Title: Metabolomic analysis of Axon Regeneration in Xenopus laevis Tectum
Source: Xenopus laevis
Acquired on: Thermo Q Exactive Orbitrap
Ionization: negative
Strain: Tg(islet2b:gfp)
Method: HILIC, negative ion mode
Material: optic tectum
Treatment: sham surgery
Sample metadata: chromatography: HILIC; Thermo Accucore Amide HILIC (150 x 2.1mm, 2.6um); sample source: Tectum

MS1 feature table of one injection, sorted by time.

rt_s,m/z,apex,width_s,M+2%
885,222.0802,1.0e4,9,-
885,236.0960,9.8e3,9,26
885,125.8993,9.7e3,6,-
885,115.9196,9.4e3,9,-
885,325.1847,9.1e3,6,-
885,199.0351,8.9e3,6,-
885,153.8678,8.6e3,6,-
885,223.8493,8.5e3,9,-
885,72.9419,8.5e3,8,-
885,155.8734,8.3e3,6,-
885,197.0381,8.3e3,9,-
885,146.9651,8.0e3,6,-
885,213.9702,7.9e3,6,-
885,194.9883,7.5e3,6,-
885,163.9879,7.5e3,6,-
885,108.9008,7.5e3,8,-
885,278.0733,7.3e3,9,-
885,138.8592,7.1e3,5,-
885,240.0048,7.1e3,8,-
885,164.8353,7.0e3,8,-
885,158.9383,6.9e3,6,-
885,230.0072,6.9e3,9,-
885,130.9556,6.8e3,6,-
885,166.8340,6.4e3,7,-
885,121.9430,6.2e3,6,-
885,173.0844,6.1e3,7,-
885,170.9436,6.1e3,10,-
885,171.8315,6.0e3,8,-
885,125.8981,5.9e3,12,-
885,209.0614,5.5e3,6,-
885,164.8367,5.5e3,7,-
885,307.9904,5.4e3,7,-
885,282.0674,5.4e3,8,-
885,316.9481,5.3e3,6,-
885,238.9317,5.1e3,7,-
885,206.0126,5.1e3,12,-
885,155.8649,5.0e3,8,-
885,231.9316,5.0e3,6,-
885,150.9407,5.0e3,9,-
885,177.8442,4.8e3,5,-
885,169.8628,4.8e3,9,-
885,262.9764,4.7e3,7,-
885,196.9466,4.7e3,7,-
885,179.8917,4.5e3,8,-
885,253.8271,4.5e3,6,-
885,339.2003,4.5e3,6,-
885,242.0018,4.5e3,7,-
885,137.8909,4.4e3,8,-
885,311.1690,4.4e3,6,-
885,89.0232,4.4e3,6,-
885,163.8385,4.4e3,7,-
885,145.9227,4.4e3,9,-
885,264.9347,4.3e3,9,-
885,265.1482,4.3e3,5,-
885,145.9489,4.3e3,6,-
885,110.8979,4.2e3,8,-
885,171.8598,4.1e3,9,-
885,150.8858,4.1e3,8,-
885,120.9268,4.1e3,10,-
885,232.1091,4.0e3,9,-
885,171.8300,4.0e3,7,-
885,258.8191,4.0e3,7,-
885,182.9880,3.9e3,9,-
885,273.9791,3.9e3,6,-
885,156.0559,3.9e3,8,-
885,189.9206,3.8e3,8,-
885,152.8829,3.7e3,8,-
885,146.0314,3.6e3,7,-
885,84.9572,3.5e3,6,-
885,328.0553,3.5e3,6,-
885,259.9632,3.5e3,6,-
885,96.9210,3.5e3,8,-
885,246.1250,3.4e3,6,-
885,157.8717,3.3e3,9,-
885,196.0378,3.1e3,9,-
886,184.0191,6.1e3,8,-
886,298.0967,5.5e3,10,-
886,80.9732,5.3e3,7,-
886,254.9973,4.2e3,10,-
886,164.8993,3.1e3,9,-
888,105.0175,6.2e3,6,-
888,81.9770,4.1e3,14,-
896,171.8314,4.7e3,4,-
897,218.0933,5.4e4,4,-
897,134.8651,4.7e4,4,-
897,257.8195,4.4e4,4,-
897,255.8224,4.0e4,4,-
897,136.8908,3.7e4,4,-
897,136.8622,3.4e4,4,-
897,193.8152,3.3e4,4,-
897,144.9226,3.2e4,3,-
897,116.9275,3.2e4,4,-
897,148.0066,2.3e4,4,-
897,221.8523,2.2e4,4,-
897,219.8552,2.0e4,4,-
897,207.8365,1.8e4,4,-
897,381.1606,1.8e4,4,31
897,205.8394,1.8e4,4,-
897,421.2272,1.7e4,4,-
897,135.9701,1.7e4,3,-
897,123.9011,1.7e4,4,-
897,259.8166,1.5e4,4,-
897,135.8939,1.4e4,4,-
897,119.0339,1.4e4,4,-
897,186.1032,1.3e4,4,-
897,136.8610,1.3e4,4,-
897,180.9725,1.2e4,4,-
897,200.1190,1.1e4,4,-
897,214.1348,1.0e4,4,-
897,115.9197,1.0e4,4,-
897,164.8388,9.5e3,4,-
897,116.0029,8.6e3,4,-
897,129.9748,8.4e3,4,-
897,125.8993,8.3e3,4,-
897,146.9651,7.9e3,4,-
897,161.8415,7.1e3,4,-
897,280.0704,6.6e3,4,-
897,155.8734,6.3e3,5,-
897,248.9607,5.8e3,4,-
897,138.8593,5.8e3,6,-
897,173.0844,5.7e3,4,-
897,278.0734,5.7e3,5,-
897,118.9297,5.6e3,6,-
897,199.0351,5.4e3,6,-
897,197.0381,5.4e3,6,-
897,223.8494,5.2e3,8,-
897,118.0000,5.1e3,5,-
897,162.9021,4.9e3,5,-
897,211.9732,4.7e3,5,-
897,145.9227,4.6e3,4,-
897,153.8678,4.5e3,4,-
897,298.0969,4.5e3,4,-
897,125.8981,4.3e3,4,-
897,311.1692,4.2e3,5,-
897,230.0073,4.2e3,4,-
897,307.9904,4.0e3,6,-
897,155.8649,4.0e3,5,-
897,270.0654,3.5e3,6,-
897,108.9009,3.4e3,4,-
